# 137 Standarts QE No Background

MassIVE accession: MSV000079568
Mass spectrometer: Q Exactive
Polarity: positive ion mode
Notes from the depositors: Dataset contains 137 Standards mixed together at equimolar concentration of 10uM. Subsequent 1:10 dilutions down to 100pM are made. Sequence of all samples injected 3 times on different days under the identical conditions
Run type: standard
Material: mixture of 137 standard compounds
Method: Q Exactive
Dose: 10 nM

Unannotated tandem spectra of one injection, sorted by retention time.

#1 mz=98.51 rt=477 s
77.999:143; 81.071:59; 87.005:999; 90.948:88; 96.010:31

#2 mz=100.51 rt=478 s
76.934:12; 79.997:46; 82.074:19; 83.050:230; 83.086:211; 84.045:12; 88.005:63; 89.003:999; 97.010:13; 98.008:355

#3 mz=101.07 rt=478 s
79.997:35; 83.050:928; 84.082:34; 84.089:39; 89.003:753; 90.001:211; 98.008:301; 99.007:25; 101.071:999

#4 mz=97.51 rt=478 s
77.002:306; 79.055:90; 86.007:999; 90.948:95; 90.978:62

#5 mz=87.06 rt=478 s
85.007:999

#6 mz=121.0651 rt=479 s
79.055:50; 91.055:295; 92.992:46; 93.070:999; 121.065:546

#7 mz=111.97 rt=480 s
79.997:45; 88.005:90; 88.953:49; 89.003:999; 95.061:13; 98.008:311

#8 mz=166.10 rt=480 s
84.045:29; 115.964:258; 124.087:999; 125.071:100; 125.082:16; 138.080:29; 142.967:236; 166.098:541

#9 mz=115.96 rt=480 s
75.027:474; 90.948:70; 92.949:999; 93.037:594; 112.979:58

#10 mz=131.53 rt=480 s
79.000:71; 86.097:45; 87.005:26; 88.005:999; 90.904:150; 97.010:390; 99.014:17; 113.964:44; 115.965:241; 116.972:49; 121.966:188

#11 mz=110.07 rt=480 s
77.999:244; 85.007:33; 87.005:999; 90.948:36; 96.010:54; 110.072:327

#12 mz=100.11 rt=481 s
79.997:32; 82.074:17; 83.086:517; 85.040:15; 88.005:303; 89.003:999; 90.067:12; 94.885:14; 97.010:101; 98.008:347; 100.113:173

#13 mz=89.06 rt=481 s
77.999:274; 86.007:36; 87.005:999

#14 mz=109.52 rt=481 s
77.002:16; 77.999:253; 85.007:17; 86.007:50; 87.005:999; 90.948:36; 96.010:70

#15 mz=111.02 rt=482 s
79.000:48; 87.005:38; 88.005:999; 93.071:15; 97.010:307; 98.961:12

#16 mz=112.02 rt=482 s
79.997:68; 85.076:15; 88.005:100; 88.953:36; 89.003:999; 95.061:20; 98.008:322

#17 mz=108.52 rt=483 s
77.002:272; 79.055:45; 80.058:44; 81.071:193; 86.007:999; 86.972:37; 88.005:89; 95.012:51

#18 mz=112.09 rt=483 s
79.997:43; 85.077:38; 88.005:51; 88.953:57; 89.003:999; 95.061:14; 98.008:337; 107.013:20; 112.087:502

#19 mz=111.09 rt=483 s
78.999:42; 87.005:14; 88.005:999; 97.010:312; 98.962:13; 111.092:225

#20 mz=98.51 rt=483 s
76.955:11; 77.999:107; 81.071:81; 87.005:999; 90.948:59; 96.010:65

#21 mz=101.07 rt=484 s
79.997:27; 83.050:743; 84.090:45; 89.003:538; 90.002:203; 98.008:141; 99.007:99; 101.071:999

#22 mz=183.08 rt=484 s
90.948:47; 97.969:45; 102.949:39; 105.034:999; 113.964:682; 114.948:41; 131.974:108; 137.964:42; 141.959:269; 155.975:174; 159.945:17; 159.969:115; 177.957:102; 183.081:303

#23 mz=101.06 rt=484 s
83.050:999; 83.086:29; 84.089:69; 89.003:650; 90.001:193; 98.008:240; 99.006:59; 99.043:28; 101.061:523

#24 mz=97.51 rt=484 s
77.002:179; 79.055:64; 86.007:999; 88.953:50; 91.103:40; 95.013:68; 95.904:44

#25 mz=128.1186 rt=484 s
83.086:107; 84.056:50; 85.077:376; 86.060:108; 111.055:23; 111.092:999; 128.118:179

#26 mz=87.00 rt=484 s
85.008:999

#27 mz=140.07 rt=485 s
86.005:16; 98.072:166; 98.962:29; 111.969:117; 116.972:439; 122.072:84; 123.092:26; 140.068:999

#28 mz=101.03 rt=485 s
83.050:999; 84.045:46; 84.089:59; 89.003:763; 90.001:244; 98.008:400

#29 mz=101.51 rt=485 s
83.050:999; 83.086:73; 84.069:73; 90.001:730; 99.007:94

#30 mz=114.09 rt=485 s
79.055:50; 90.948:660; 91.001:51; 91.058:32; 96.081:14; 108.959:36; 114.092:999

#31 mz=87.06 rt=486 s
85.007:999

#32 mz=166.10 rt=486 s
84.045:39; 115.964:195; 116.972:28; 124.087:999; 125.071:88; 138.081:63; 142.967:310; 166.098:546

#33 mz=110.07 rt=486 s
77.999:247; 85.007:13; 87.005:999; 90.948:32; 96.010:46; 110.072:332

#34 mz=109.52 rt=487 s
77.002:14; 77.999:262; 86.007:54; 87.005:999; 90.948:33; 96.010:58

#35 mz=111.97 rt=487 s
79.997:48; 85.077:43; 88.005:89; 88.953:13; 89.003:999; 95.061:34; 97.010:28; 98.008:338

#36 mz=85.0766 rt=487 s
79.688:16; 83.377:17; 85.077:999

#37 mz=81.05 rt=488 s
79.055:999

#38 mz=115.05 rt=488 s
90.948:86; 97.065:999

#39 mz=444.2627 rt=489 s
103.076:999; 147.102:209; 163.061:21; 181.072:28; 207.087:48; 221.085:32; 239.095:110

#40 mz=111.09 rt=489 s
79.000:46; 88.005:999; 97.010:340; 106.015:16; 111.092:326

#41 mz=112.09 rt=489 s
79.997:34; 85.077:51; 88.005:31; 88.953:19; 89.003:999; 95.061:40; 97.010:17; 98.008:370; 100.957:13; 107.013:13; 112.087:789

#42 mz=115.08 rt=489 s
90.948:77; 97.065:999

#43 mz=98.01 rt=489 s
77.999:111; 86.007:35; 87.005:999; 90.948:42

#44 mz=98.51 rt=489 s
77.999:182; 81.045:12; 81.070:82; 87.005:999; 90.948:82; 96.010:93

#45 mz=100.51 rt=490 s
76.934:16; 79.997:70; 82.074:12; 83.050:216; 83.086:234; 85.040:29; 88.005:29; 89.003:999; 97.010:16; 98.008:375

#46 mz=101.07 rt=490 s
83.050:610; 84.044:23; 84.089:36; 86.067:20; 89.002:392; 90.001:167; 98.008:145; 99.006:23; 101.071:999

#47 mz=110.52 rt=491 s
77.999:249; 79.000:44; 83.061:21; 85.007:17; 87.005:999; 88.005:828; 90.948:34; 93.045:10; 96.010:48; 97.010:259

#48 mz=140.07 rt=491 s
81.045:25; 88.953:28; 95.974:25; 98.072:496; 98.962:45; 99.056:102; 99.092:28; 111.968:165; 116.972:660; 122.072:147; 123.055:35; 140.068:999

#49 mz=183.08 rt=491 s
97.969:25; 102.949:51; 105.034:999; 113.964:641; 114.949:19; 131.974:110; 132.959:44; 137.964:61; 141.959:227; 155.975:200; 159.946:24; 159.969:97; 177.957:135; 183.081:289

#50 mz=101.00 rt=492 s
76.934:31; 83.050:973; 84.081:55; 84.089:114; 89.003:999; 90.001:238; 98.008:340; 99.007:45

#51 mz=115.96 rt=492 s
75.027:365; 92.949:999; 93.037:337

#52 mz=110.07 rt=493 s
77.999:302; 83.061:17; 85.007:21; 87.005:999; 90.948:32; 93.045:18; 96.010:70; 110.072:760

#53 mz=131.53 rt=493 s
78.999:84; 86.097:55; 87.004:23; 88.005:999; 90.904:93; 90.948:14; 94.005:15; 97.010:348; 100.014:11; 103.956:16; 113.964:50; 115.964:200; 116.972:41; 121.966:170

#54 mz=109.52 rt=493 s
77.002:17; 77.999:222; 83.061:14; 85.008:18; 86.007:51; 87.005:999; 90.948:29; 96.010:50

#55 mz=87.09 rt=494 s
87.005:18; 87.045:110; 87.056:173; 87.092:999

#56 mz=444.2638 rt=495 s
103.076:999; 147.102:219; 221.085:68; 239.095:511

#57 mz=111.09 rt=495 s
78.999:44; 88.005:999; 97.010:311; 111.092:439

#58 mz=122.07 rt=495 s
81.045:236; 82.053:100; 95.061:159; 122.072:999

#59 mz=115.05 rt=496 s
79.055:55; 82.053:49; 85.871:41; 90.948:65; 97.065:999; 98.061:50

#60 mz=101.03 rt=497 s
80.996:33; 83.050:999; 84.045:43; 84.069:40; 84.081:63; 84.090:58; 89.003:792; 89.913:39; 90.001:182; 98.008:286; 99.006:48

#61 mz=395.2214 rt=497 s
158.995:619; 173.011:881; 174.990:621; 177.005:579; 185.011:306; 187.027:316; 189.006:999; 199.026:293; 203.021:323; 209.083:336; 313.168:529; 331.179:851; 349.189:365; 349.235:254

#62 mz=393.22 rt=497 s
149.023:90; 150.027:92; 151.028:51; 307.135:82; 309.151:264; 311.166:230; 325.145:20; 327.162:140; 329.177:999; 347.188:310

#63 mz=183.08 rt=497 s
97.969:49; 102.949:75; 105.034:999; 113.964:525; 114.948:60; 131.975:106; 132.959:28; 137.965:84; 141.959:170; 155.975:283; 159.946:77; 159.969:97; 177.956:212; 183.081:400

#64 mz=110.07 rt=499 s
77.999:156; 83.061:26; 85.007:12; 87.005:999; 90.948:31; 93.045:23; 96.010:82; 110.072:964

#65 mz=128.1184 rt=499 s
83.061:22; 83.086:34; 84.056:33; 85.040:22; 85.077:282; 86.061:47; 86.097:11; 111.092:999; 128.118:170

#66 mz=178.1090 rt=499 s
88.022:355; 96.056:86; 110.072:346; 119.050:422; 136.087:614; 137.082:891; 137.092:111; 150.026:99; 161.082:122; 178.109:999

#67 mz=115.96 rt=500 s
75.027:100; 92.949:999; 93.037:287; 102.890:60; 110.959:77

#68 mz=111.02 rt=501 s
79.000:40; 83.061:13; 87.005:31; 88.005:999; 94.066:14; 97.010:410; 98.962:14; 106.015:18

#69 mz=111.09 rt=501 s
78.999:34; 88.005:999; 97.010:376; 106.015:15; 111.092:450

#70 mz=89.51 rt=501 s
75.497:56; 77.999:254; 87.005:999; 87.506:19

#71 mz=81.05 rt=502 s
79.055:999

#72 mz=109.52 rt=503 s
77.002:13; 77.999:227; 83.061:37; 86.007:54; 87.005:999; 90.948:34; 93.045:16; 96.010:60

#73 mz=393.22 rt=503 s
119.946:23; 137.020:21; 149.023:522; 150.027:487; 151.029:317; 159.165:22; 168.038:32; 307.136:49; 309.152:262; 311.167:285; 327.162:197; 329.177:999; 347.188:370

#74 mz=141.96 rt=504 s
83.061:40; 84.081:29; 90.948:135; 97.969:57; 99.056:40; 100.051:189; 100.087:194; 112.087:30; 113.964:999; 118.943:40; 118.968:127; 125.108:35; 131.974:181; 141.959:17

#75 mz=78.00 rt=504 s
75.497:999

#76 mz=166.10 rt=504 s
83.930:18; 84.045:48; 107.049:10; 115.965:140; 116.973:12; 123.092:20; 124.087:999; 125.071:88; 138.081:20; 142.967:138; 148.087:12; 149.083:15; 166.098:483

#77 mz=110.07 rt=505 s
77.999:94; 83.061:33; 85.007:12; 87.005:554; 90.948:15; 93.045:31; 96.010:41; 110.072:999

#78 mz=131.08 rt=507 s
77.999:79; 79.000:76; 83.891:11; 85.077:140; 87.005:151; 88.005:999; 89.940:27; 97.010:329; 107.951:13; 113.886:12; 113.964:112; 115.965:216; 116.972:78

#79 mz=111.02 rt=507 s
79.000:52; 83.061:13; 84.081:10; 87.005:30; 88.005:999; 94.066:22; 97.010:302

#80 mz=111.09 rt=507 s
78.999:57; 83.061:12; 88.005:999; 94.066:20; 97.010:319; 111.092:527

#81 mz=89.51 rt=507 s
75.497:47; 77.999:289; 84.502:15; 87.005:999; 87.506:22

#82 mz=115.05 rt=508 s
82.053:714; 90.948:84; 97.065:999; 97.076:410; 98.061:102; 102.914:59; 115.050:393

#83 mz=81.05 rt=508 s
79.055:999

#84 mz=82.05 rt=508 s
80.050:39; 82.049:411; 82.053:999

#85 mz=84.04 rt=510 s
84.045:999; 84.064:213; 84.081:36

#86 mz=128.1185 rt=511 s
83.061:18; 83.086:19; 84.056:36; 85.040:30; 85.077:334; 86.061:33; 86.072:17; 100.088:16; 111.092:999; 128.118:187

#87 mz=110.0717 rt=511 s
77.999:74; 83.061:34; 87.005:453; 90.948:6; 93.045:31; 96.010:43; 110.072:999

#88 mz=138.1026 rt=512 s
80.050:24; 81.046:25; 82.066:34; 83.061:68; 84.056:31; 95.061:138; 96.056:67; 96.081:57; 97.077:292; 111.055:24; 111.092:35; 114.959:95; 121.076:233; 138.103:999

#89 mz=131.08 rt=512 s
77.999:28; 79.000:80; 83.909:16; 85.077:292; 87.005:102; 88.005:999; 89.941:30; 97.010:373; 98.048:28; 107.950:42; 109.049:21; 113.963:33; 115.964:181; 116.972:36

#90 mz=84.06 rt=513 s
84.045:999; 84.056:166; 84.064:190; 84.081:37

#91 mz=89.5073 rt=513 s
75.497:47; 77.999:252; 87.005:999; 87.507:22
